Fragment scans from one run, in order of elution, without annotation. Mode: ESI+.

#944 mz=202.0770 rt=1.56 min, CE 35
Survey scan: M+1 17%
pic 202.0771 / 100, pic 173.4572 / 22, pic 173.4666 / 11, pic 78.4273 / 4, pic 178.4509 / 3, pic 108.0476 / 3, pic 119.6497 / 3, pic 96.2134 / 3, pic 66.3253 / 3, pic 108.2683 / 3, pic 55.1117 / 3, pic 117.4246 / 3

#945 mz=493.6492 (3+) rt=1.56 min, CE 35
pic 133.0853 / 100, pic 177.1113 / 98, pic 173.4610 / 96, pic 147.3610 / 72, pic 147.3697 / 70, pic 147.3512 / 62, pic 147.3429 / 60, pic 147.3780 / 49, pic 199.1246 / 48, pic 489.8064 / 48, pic 649.1151 / 47, pic 554.6107 / 42, pic 407.7902 / 41, pic 1462.3450 / 40, pic 147.3860 / 39, pic 442.5443 / 38, pic 283.1754 / 38, pic 413.7497 / 37, pic 378.2072 / 37, pic 346.0615 / 36, pic 306.9061 / 35, pic 188.3062 / 35, pic 148.2948 / 34, pic 277.1931 / 33, pic 181.1807 / 31, pic 134.7795 / 31, pic 147.3356 / 27

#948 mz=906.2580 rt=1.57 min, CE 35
pic 429.0882 / 100, pic 355.0689 / 94, pic 359.0277 / 81, pic 299.0609 / 65, pic 239.0940 / 48, pic 285.0087 / 38, pic 225.0418 / 33, pic 221.0836 / 26, pic 149.0446 / 23, pic 418.9960 / 22, pic 415.0370 / 18, pic 295.1019 / 15, pic 823.4051 / 14, pic 344.9747 / 14, pic 281.0500 / 14, pic 227.8293 / 14, pic 467.1159 / 13, pic 217.7841 / 12, pic 195.9895 / 11, pic 142.0185 / 10, pic 114.9948 / 10, pic 125.8299 / 10

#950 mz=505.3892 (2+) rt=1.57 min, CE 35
pic 133.0852 / 100, pic 177.1113 / 54, pic 362.2217 / 35, pic 221.1375 / 22, pic 503.3051 / 20, pic 358.0318 / 17, pic 173.4591 / 17, pic 591.3585 / 16, pic 362.7233 / 16, pic 764.3798 / 15, pic 256.6660 / 15, pic 502.9465 / 15, pic 224.9677 / 14, pic 134.0886 / 14, pic 199.1250 / 14, pic 609.9280 / 14, pic 330.6046 / 14, pic 507.8634 / 13, pic 485.9518 / 13, pic 257.9395 / 13, pic 301.4810 / 13, pic 212.8320 / 13, pic 151.0801 / 12, pic 166.8136 / 12, pic 206.0547 / 12, pic 165.1369 / 11, pic 147.3409 / 11, pic 142.1498 / 11, pic 144.3355 / 11, pic 111.1161 / 11, pic 125.7084 / 10, pic 127.6379 / 10, pic 103.9598 / 8, pic 111.1226 / 8, pic 107.1677 / 7

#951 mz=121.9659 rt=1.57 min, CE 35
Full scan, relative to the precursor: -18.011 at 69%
pic 94.0646 / 100, pic 84.9233 / 80

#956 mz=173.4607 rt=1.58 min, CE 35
pic 173.4631 / 100, pic 124.3011 / 8, pic 78.6073 / 7, pic 97.0693 / 7, pic 126.6873 / 7, pic 145.0120 / 6, pic 127.3588 / 6, pic 94.1882 / 6

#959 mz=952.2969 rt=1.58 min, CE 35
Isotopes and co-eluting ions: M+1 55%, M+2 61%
pic 929.1660 / 100, pic 650.5608 / 95, pic 906.4170 / 86, pic 96.9298 / 45, pic 96.0798 / 43

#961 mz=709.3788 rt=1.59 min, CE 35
pic 664.4609 / 100, pic 496.2723 / 99, pic 608.3978 / 60, pic 552.3351 / 52, pic 495.2691 / 48, pic 440.2096 / 45, pic 439.2059 / 30, pic 383.1435 / 25, pic 384.1470 / 23, pic 551.3318 / 17, pic 327.0797 / 13, pic 328.0832 / 9, pic 607.3945 / 9, pic 663.4578 / 6, pic 496.2291 / 3, pic 664.3613 / 2, pic 496.2093 / 2

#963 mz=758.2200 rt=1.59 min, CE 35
pic 299.0606 / 100, pic 359.0278 / 45, pic 503.1067 / 32, pic 429.0880 / 29, pic 149.0441 / 25, pic 355.0692 / 25, pic 225.0419 / 24, pic 415.0357 / 23, pic 281.0502 / 22, pic 344.9756 / 22, pic 239.0939 / 21, pic 167.0546 / 18, pic 221.0835 / 15, pic 91.0568 / 13, pic 285.0086 / 12, pic 758.2204 / 11, pic 283.0292 / 9, pic 295.1019 / 6, pic 324.9853 / 5, pic 341.0173 / 5, pic 227.0217 / 4, pic 418.9942 / 4, pic 342.9956 / 4, pic 114.0728 / 3, pic 266.9973 / 3, pic 475.0014 / 3, pic 207.0308 / 2, pic 326.9655 / 2, pic 399.0042 / 2, pic 265.0988 / 2

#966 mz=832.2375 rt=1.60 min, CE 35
pic 355.0694 / 100, pic 299.0608 / 64, pic 285.0089 / 32, pic 239.0940 / 26, pic 359.0279 / 24, pic 225.0422 / 22, pic 221.0835 / 20, pic 429.0884 / 16, pic 281.0502 / 15, pic 344.9762 / 13, pic 149.0443 / 13, pic 167.0548 / 12, pic 415.0360 / 12, pic 91.0568 / 12, pic 418.9941 / 10, pic 503.1071 / 10, pic 283.0297 / 9, pic 268.9772 / 6, pic 341.0181 / 4, pic 832.2432 / 4, pic 373.0794 / 3, pic 460.9514 / 3, pic 369.1197 / 3, pic 114.0729 / 3, pic 489.0544 / 3, pic 227.0219 / 3, pic 400.9846 / 3, pic 577.1229 / 3, pic 133.0852 / 2, pic 493.5242 / 2, pic 89.0593 / 2, pic 295.1019 / 2, pic 266.9981 / 2, pic 394.8838 / 2

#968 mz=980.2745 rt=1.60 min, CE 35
pic 299.0609 / 100, pic 355.0694 / 83, pic 285.0092 / 62, pic 359.0275 / 56, pic 300.0611 / 54, pic 429.0878 / 53, pic 356.0696 / 48, pic 430.0894 / 41, pic 225.0420 / 34, pic 431.0859 / 33, pic 239.0942 / 33, pic 360.0280 / 30, pic 281.0501 / 29, pic 301.0578 / 27, pic 357.0662 / 27, pic 505.1017 / 25, pic 149.0441 / 24, pic 167.0548 / 19, pic 283.0294 / 19, pic 371.1002 / 18, pic 361.0269 / 17, pic 221.0836 / 17, pic 561.0999 / 15, pic 268.9774 / 14, pic 142.9593 / 13, pic 191.0784 / 12, pic 155.0114 / 12, pic 143.8124 / 11, pic 110.9925 / 10, pic 107.1352 / 9

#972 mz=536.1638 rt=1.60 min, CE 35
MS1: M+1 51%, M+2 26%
pic 299.0607 / 100, pic 415.0359 / 22, pic 281.0502 / 21, pic 344.9755 / 21, pic 149.0443 / 20, pic 167.0548 / 19, pic 503.1062 / 17, pic 73.0465 / 10, pic 359.0278 / 9, pic 91.0569 / 9, pic 283.0294 / 7, pic 239.0939 / 6, pic 225.0421 / 6, pic 519.1371 / 4, pic 221.0836 / 4, pic 89.0593 / 3, pic 223.0629 / 3, pic 133.0853 / 2, pic 322.0767 / 2

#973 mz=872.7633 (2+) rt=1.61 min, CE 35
pic 575.5002 / 100, pic 173.4641 / 63, pic 599.5009 / 51, pic 573.4854 / 29, pic 173.4547 / 20, pic 855.7407 / 19, pic 577.5157 / 17, pic 601.5159 / 17, pic 309.2768 / 10, pic 716.4619 / 6, pic 1173.2239 / 6, pic 702.6872 / 6, pic 263.2355 / 6, pic 307.9980 / 6, pic 1317.7194 / 6, pic 666.1473 / 5, pic 268.3882 / 5, pic 177.7205 / 5, pic 204.5995 / 5, pic 166.5539 / 4, pic 154.1345 / 4

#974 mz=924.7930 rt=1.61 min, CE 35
pic 355.0690 / 100, pic 285.0085 / 71, pic 299.0604 / 60, pic 359.0277 / 53, pic 429.0876 / 43, pic 371.1008 / 42, pic 356.0700 / 33, pic 225.0419 / 28, pic 430.0883 / 19, pic 281.0500 / 18, pic 445.1185 / 17, pic 167.0545 / 15, pic 360.0276 / 15, pic 300.0611 / 14, pic 627.5349 / 13, pic 286.0086 / 13, pic 223.0625 / 12, pic 149.0442 / 12, pic 266.9982 / 10, pic 268.9777 / 9, pic 283.0287 / 9, pic 341.0171 / 9, pic 372.1015 / 8, pic 629.5485 / 8, pic 282.0497 / 8, pic 900.5814 / 7, pic 599.4998 / 7, pic 239.0939 / 7, pic 303.0195 / 7, pic 297.0804 / 7, pic 503.3692 / 6, pic 324.9869 / 6, pic 326.9664 / 6, pic 342.0185 / 6, pic 622.9049 / 5, pic 438.4559 / 5

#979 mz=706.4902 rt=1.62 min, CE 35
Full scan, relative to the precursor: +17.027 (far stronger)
pic 495.2687 / 100, pic 663.4570 / 97, pic 607.3936 / 66, pic 439.2057 / 58, pic 551.3311 / 50, pic 383.1432 / 35, pic 327.0785 / 12, pic 361.0274 / 12, pic 357.0681 / 10, pic 373.1014 / 9, pic 355.0708 / 9, pic 222.8337 / 8, pic 91.0572 / 8, pic 225.0424 / 7, pic 388.0428 / 7, pic 344.1169 / 7, pic 405.4148 / 7, pic 151.8608 / 7, pic 432.0876 / 7, pic 501.3139 / 7, pic 262.2566 / 6, pic 142.0084 / 6, pic 106.9220 / 6

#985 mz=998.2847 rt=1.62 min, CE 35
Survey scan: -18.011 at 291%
pic 355.0692 / 100, pic 285.0087 / 68, pic 299.0607 / 65, pic 359.0278 / 58, pic 371.1009 / 49, pic 429.0883 / 47, pic 225.0423 / 25, pic 281.0511 / 13, pic 445.1183 / 12, pic 268.9769 / 10, pic 551.5931 / 10, pic 149.0441 / 8, pic 835.6129 / 8, pic 355.0913 / 8, pic 609.5338 / 8, pic 503.1064 / 8, pic 167.0547 / 8, pic 283.0300 / 8, pic 509.1856 / 7, pic 223.0634 / 7, pic 963.5516 / 7, pic 528.0172 / 7, pic 636.2357 / 7, pic 316.3549 / 6, pic 288.2394 / 6, pic 224.9313 / 6, pic 178.1496 / 6, pic 208.1780 / 5

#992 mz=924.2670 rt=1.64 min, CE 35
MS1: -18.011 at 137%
pic 355.0688 / 100, pic 359.0274 / 67, pic 285.0086 / 66, pic 299.0605 / 58, pic 429.0875 / 46, pic 371.1003 / 41, pic 225.0419 / 27, pic 445.1172 / 16, pic 281.0499 / 16, pic 627.5333 / 14, pic 268.9775 / 12, pic 223.0628 / 11, pic 167.0542 / 11, pic 341.0163 / 10, pic 283.0296 / 9, pic 149.0439 / 9, pic 599.5002 / 9, pic 373.0802 / 8, pic 748.9728 / 7, pic 493.2425 / 7, pic 903.9710 / 6, pic 629.5469 / 6, pic 722.0774 / 6, pic 243.2097 / 6, pic 488.0642 / 5, pic 227.0193 / 5, pic 271.1087 / 5, pic 239.0941 / 5, pic 204.1228 / 5, pic 179.9133 / 5, pic 165.0091 / 5, pic 134.1079 / 4, pic 117.0898 / 4, pic 107.0848 / 3

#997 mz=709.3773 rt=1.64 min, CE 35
pic 664.4609 / 100, pic 608.3977 / 50, pic 496.2721 / 48, pic 440.2093 / 41, pic 383.1435 / 32, pic 439.2057 / 31, pic 384.1469 / 30, pic 552.3349 / 28, pic 495.2688 / 23, pic 327.0796 / 16, pic 328.0829 / 12, pic 551.3316 / 9, pic 607.3932 / 7, pic 663.4562 / 4, pic 664.3608 / 2

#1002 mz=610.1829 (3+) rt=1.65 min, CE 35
pic 355.0692 / 100, pic 610.1818 / 46, pic 299.0608 / 27, pic 239.0941 / 26, pic 285.0088 / 23, pic 418.9946 / 11, pic 593.4969 / 10, pic 343.3199 / 8, pic 285.2778 / 7, pic 415.0360 / 7, pic 373.0802 / 6, pic 167.0547 / 5, pic 344.9760 / 5, pic 149.0443 / 4, pic 173.4573 / 4, pic 221.0836 / 3, pic 371.1009 / 3, pic 575.5006 / 3, pic 489.0544 / 3, pic 268.9773 / 3, pic 400.9852 / 3, pic 577.1249 / 2, pic 225.0421 / 2

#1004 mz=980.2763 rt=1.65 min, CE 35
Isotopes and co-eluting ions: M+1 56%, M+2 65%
pic 299.0609 / 100, pic 359.0278 / 72, pic 429.0878 / 71, pic 355.0696 / 56, pic 239.0942 / 48, pic 225.0422 / 44, pic 221.0838 / 34, pic 415.0363 / 34, pic 167.0547 / 30, pic 285.0082 / 28, pic 281.0503 / 28, pic 149.0442 / 26, pic 344.9762 / 25, pic 503.1071 / 24, pic 283.0295 / 14, pic 341.0169 / 13, pic 629.6098 / 8, pic 852.1606 / 8, pic 268.9774 / 7, pic 851.9269 / 7, pic 712.9657 / 7, pic 581.7073 / 7, pic 451.8600 / 7, pic 477.3385 / 7, pic 150.8591 / 6, pic 109.1335 / 4, pic 106.8948 / 4

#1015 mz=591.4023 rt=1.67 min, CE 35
pic 89.0593 / 100, pic 573.4874 / 96, pic 95.0853 / 84, pic 107.0850 / 75, pic 533.3467 / 74, pic 499.9680 / 72, pic 313.2720 / 65, pic 508.4665 / 64, pic 261.2208 / 63, pic 133.0856 / 59, pic 128.0538 / 56, pic 294.3593 / 55

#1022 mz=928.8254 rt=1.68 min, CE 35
pic 631.5609 / 100, pic 629.5469 / 98, pic 359.0273 / 98, pic 355.0695 / 84, pic 601.5177 / 83, pic 344.9761 / 76, pic 285.0089 / 74, pic 299.0622 / 65, pic 603.5324 / 46, pic 415.0350 / 45, pic 865.2345 / 43, pic 227.1994 / 43, pic 399.8401 / 42, pic 373.1398 / 41, pic 524.2677 / 41, pic 418.9944 / 40, pic 409.1257 / 39, pic 481.3560 / 39, pic 240.7635 / 36, pic 179.9057 / 31, pic 109.1005 / 28, pic 95.0851 / 26

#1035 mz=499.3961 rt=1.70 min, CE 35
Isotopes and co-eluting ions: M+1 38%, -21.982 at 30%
pic 499.3957 / 100, pic 81.0695 / 1, pic 225.0856 / 1, pic 183.8156 / 1, pic 477.1500 / 1, pic 109.9615 / 1

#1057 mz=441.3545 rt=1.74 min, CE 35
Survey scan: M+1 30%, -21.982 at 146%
pic 81.0696 / 100, pic 95.0850 / 89, pic 357.3329 / 69, pic 414.9209 / 66, pic 121.1003 / 65, pic 150.8573 / 62, pic 188.9829 / 60

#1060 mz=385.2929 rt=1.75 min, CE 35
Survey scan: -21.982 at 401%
pic 385.2919 / 100, pic 324.3251 / 5, pic 95.0851 / 2, pic 187.1473 / 2, pic 210.8375 / 2, pic 367.3358 / 2, pic 251.7403 / 2, pic 288.1512 / 2, pic 326.1990 / 2, pic 328.8565 / 2, pic 86.9912 / 2, pic 100.9637 / 2, pic 69.0696 / 2, pic 104.9560 / 2, pic 136.0393 / 2

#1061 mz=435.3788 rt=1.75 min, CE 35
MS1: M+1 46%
pic 71.0852 / 100, pic 89.0594 / 94, pic 85.1010 / 52, pic 253.1139 / 51, pic 133.0853 / 50, pic 188.1117 / 47, pic 107.0850 / 45, pic 79.0050 / 42

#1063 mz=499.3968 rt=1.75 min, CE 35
pic 133.1008 / 100, pic 149.0958 / 71, pic 89.9563 / 55, pic 137.9744 / 55, pic 189.1118 / 52, pic 437.1269 / 49, pic 129.0554 / 45

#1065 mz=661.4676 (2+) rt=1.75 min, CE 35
pic 626.4340 / 100, pic 227.1272 / 52, pic 173.4604 / 50, pic 456.3407 / 39, pic 228.1306 / 38, pic 484.3710 / 23, pic 388.2055 / 20, pic 369.1907 / 18, pic 398.2264 / 18, pic 470.3559 / 16, pic 125.0955 / 15, pic 416.2359 / 14, pic 387.2012 / 14, pic 397.2226 / 13, pic 455.3361 / 13, pic 199.0952 / 12, pic 189.1115 / 11, pic 512.4004 / 11, pic 470.3204 / 10, pic 143.0702 / 10, pic 213.1115 / 9, pic 314.2764 / 9, pic 889.8168 / 9

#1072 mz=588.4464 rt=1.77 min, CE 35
pic 89.0593 / 100, pic 464.9304 / 99, pic 161.1482 / 96, pic 254.7510 / 92, pic 246.1537 / 90, pic 214.1992 / 88, pic 422.2507 / 87, pic 454.1102 / 84, pic 376.6797 / 83, pic 549.0259 / 83, pic 547.1599 / 82, pic 105.0026 / 80, pic 207.8843 / 75

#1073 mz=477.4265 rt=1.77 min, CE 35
pic 89.0594 / 100, pic 133.0854 / 62, pic 325.9357 / 50, pic 467.0054 / 46, pic 353.8451 / 45, pic 74.9020 / 45, pic 225.8425 / 45

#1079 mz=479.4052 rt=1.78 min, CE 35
pic 89.0593 / 100, pic 133.0855 / 49, pic 458.7046 / 34, pic 217.8710 / 33, pic 194.1282 / 32, pic 71.0852 / 30, pic 397.8852 / 29, pic 91.0538 / 27, pic 120.9510 / 26

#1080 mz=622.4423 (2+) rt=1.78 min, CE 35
pic 624.5397 / 100, pic 624.3801 / 45, pic 133.0856 / 36, pic 589.4459 / 31, pic 277.2152 / 28, pic 147.3541 / 23, pic 295.2254 / 22, pic 571.4355 / 19, pic 173.4594 / 19, pic 147.3645 / 18, pic 279.2300 / 17, pic 259.1674 / 17, pic 681.9070 / 14, pic 777.8641 / 14, pic 542.5582 / 13, pic 770.5309 / 13, pic 216.0856 / 13, pic 224.4249 / 13, pic 147.3742 / 13, pic 462.6706 / 12, pic 147.3441 / 12, pic 226.9513 / 12, pic 149.1324 / 12, pic 431.5919 / 11, pic 376.1782 / 11, pic 235.2029 / 11, pic 147.3838 / 11, pic 234.1471 / 10, pic 170.5347 / 10, pic 161.0953 / 10, pic 155.6088 / 9, pic 202.4843 / 9, pic 178.7392 / 9, pic 115.8485 / 7

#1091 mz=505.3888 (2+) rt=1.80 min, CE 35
pic 133.0853 / 100, pic 177.1115 / 58, pic 362.2216 / 49, pic 221.1377 / 36, pic 503.3053 / 17, pic 547.3316 / 17, pic 199.1247 / 15, pic 591.3571 / 14, pic 635.3832 / 14, pic 117.0905 / 11, pic 652.4099 / 11, pic 362.7235 / 10, pic 341.3407 / 10, pic 173.4577 / 9, pic 102.0670 / 9, pic 370.7355 / 9, pic 309.1899 / 8, pic 608.3831 / 8, pic 816.6368 / 8, pic 459.2784 / 8, pic 243.1507 / 8, pic 564.3575 / 8, pic 265.1640 / 7, pic 124.0801 / 7, pic 353.2159 / 6, pic 155.0987 / 6, pic 175.0959 / 6, pic 772.6105 / 6, pic 385.3677 / 6, pic 992.7403 / 6, pic 520.3328 / 5, pic 415.2526 / 5, pic 679.4094 / 5, pic 397.2430 / 5, pic 696.4382 / 4, pic 860.6630 / 4

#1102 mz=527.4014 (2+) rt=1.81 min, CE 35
pic 133.0853 / 100, pic 177.1115 / 52, pic 384.2354 / 39, pic 221.1376 / 22, pic 510.4069 / 19, pic 199.1245 / 18, pic 591.3572 / 17, pic 635.3836 / 14, pic 518.8892 / 13, pic 547.3309 / 13, pic 265.1636 / 12, pic 173.4642 / 11, pic 860.6629 / 11, pic 102.0671 / 10, pic 341.3413 / 10, pic 696.4349 / 10, pic 392.7489 / 10, pic 117.0905 / 9, pic 503.3059 / 9, pic 679.4093 / 9, pic 384.7368 / 8, pic 328.2042 / 8, pic 652.4111 / 8, pic 327.2007 / 7, pic 385.3678 / 7, pic 309.1895 / 7, pic 243.1507 / 7, pic 816.6370 / 7, pic 155.0986 / 6, pic 740.4617 / 5, pic 353.2167 / 5, pic 723.4369 / 5, pic 608.3834 / 5, pic 173.4551 / 5, pic 564.3539 / 5, pic 221.6393 / 4

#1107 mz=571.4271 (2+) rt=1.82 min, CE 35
pic 133.0852 / 100, pic 177.1113 / 63, pic 173.4609 / 49, pic 221.1374 / 38, pic 199.1243 / 23, pic 428.2606 / 20, pic 635.3825 / 19, pic 554.4332 / 18, pic 117.0903 / 18, pic 696.4343 / 17, pic 679.4088 / 13, pic 784.4855 / 13, pic 591.3546 / 13, pic 904.6901 / 12, pic 436.7736 / 10, pic 563.4118 / 10, pic 341.3403 / 10, pic 428.7616 / 10, pic 652.4094 / 10, pic 309.1898 / 10, pic 178.1152 / 9, pic 740.4638 / 9, pic 948.7167 / 9, pic 385.3664 / 9, pic 723.4372 / 9, pic 243.1505 / 9, pic 175.0957 / 9, pic 860.6587 / 9, pic 562.9125 / 8, pic 353.2159 / 8, pic 680.4146 / 8, pic 547.3312 / 7, pic 265.1631 / 7, pic 992.7398 / 7, pic 861.6621 / 7, pic 371.2281 / 6

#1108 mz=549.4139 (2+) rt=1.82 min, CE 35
pic 133.0853 / 100, pic 177.1114 / 36, pic 406.2484 / 33, pic 173.4566 / 24, pic 221.1373 / 21, pic 679.4069 / 19, pic 173.4656 / 18, pic 740.4629 / 18, pic 696.4351 / 15, pic 199.1244 / 15, pic 652.4132 / 14, pic 635.3826 / 13, pic 608.3802 / 12, pic 243.1511 / 11, pic 353.2166 / 11, pic 547.3312 / 10, pic 868.0113 / 10, pic 414.7606 / 10, pic 591.3582 / 10, pic 397.2432 / 10, pic 265.1636 / 9, pic 577.4915 / 9, pic 923.6068 / 9, pic 438.2221 / 9, pic 340.2099 / 9, pic 246.9298 / 9, pic 585.4832 / 8, pic 175.0964 / 8, pic 155.0988 / 8, pic 322.7604 / 8, pic 117.0906 / 8, pic 292.4760 / 8, pic 164.9427 / 8, pic 131.0696 / 8, pic 245.5760 / 7, pic 182.9451 / 7

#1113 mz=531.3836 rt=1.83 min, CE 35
pic 531.3860 / 100, pic 133.1006 / 28, pic 149.0958 / 14, pic 79.8755 / 12, pic 487.4177 / 10, pic 181.2148 / 10, pic 107.9908 / 10

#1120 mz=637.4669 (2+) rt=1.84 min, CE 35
pic 133.0853 / 100, pic 177.1114 / 47, pic 221.1376 / 28, pic 341.3405 / 14, pic 117.0904 / 12, pic 629.4536 / 12, pic 1036.7681 / 11, pic 628.9532 / 10, pic 173.4603 / 10, pic 828.5132 / 10, pic 229.6509 / 10, pic 199.1247 / 10, pic 243.1504 / 9, pic 784.4874 / 9, pic 992.7451 / 9, pic 637.4669 / 9, pic 948.7142 / 8, pic 265.1635 / 8, pic 309.1899 / 8, pic 502.8140 / 8, pic 740.4631 / 7, pic 872.5392 / 7, pic 353.2163 / 7, pic 679.4092 / 7, pic 767.4626 / 7, pic 1037.7709 / 7, pic 131.0697 / 6, pic 1080.7972 / 6, pic 696.4367 / 6, pic 723.4346 / 6, pic 811.4843 / 6, pic 1081.7933 / 5, pic 503.3127 / 5, pic 385.3679 / 5, pic 397.2418 / 5, pic 239.1475 / 5

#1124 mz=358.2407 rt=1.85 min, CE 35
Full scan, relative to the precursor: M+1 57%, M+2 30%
pic 173.4573 / 100, pic 173.4668 / 46, pic 95.0852 / 30, pic 135.6608 / 22, pic 120.4123 / 22, pic 70.8444 / 22, pic 82.7049 / 22, pic 230.5880 / 21, pic 123.8306 / 21, pic 102.6712 / 20, pic 135.5804 / 20, pic 73.3383 / 20, pic 79.0767 / 20

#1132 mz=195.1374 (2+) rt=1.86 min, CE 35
pic 89.0593 / 100, pic 173.4597 / 60, pic 79.0539 / 53, pic 93.0694 / 49, pic 81.0695 / 44, pic 83.0488 / 35, pic 67.0540 / 33, pic 95.0852 / 29, pic 133.0852 / 29, pic 107.0851 / 27, pic 91.0539 / 24, pic 149.1319 / 20, pic 239.7855 / 17, pic 195.1373 / 17, pic 135.0538 / 16, pic 102.4779 / 16, pic 68.0949 / 15, pic 378.1523 / 15, pic 86.8056 / 14, pic 172.2518 / 13

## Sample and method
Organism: Homo sapiens
Acquired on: Obitrap ID-X Tribrid
Material: tibial bone
Method: HILIC, positive ESI, metabolomics
Time: 2-10 days (fresh, pre-placement)
Clinical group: deceased body donor
Decomposition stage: Fresh
Title: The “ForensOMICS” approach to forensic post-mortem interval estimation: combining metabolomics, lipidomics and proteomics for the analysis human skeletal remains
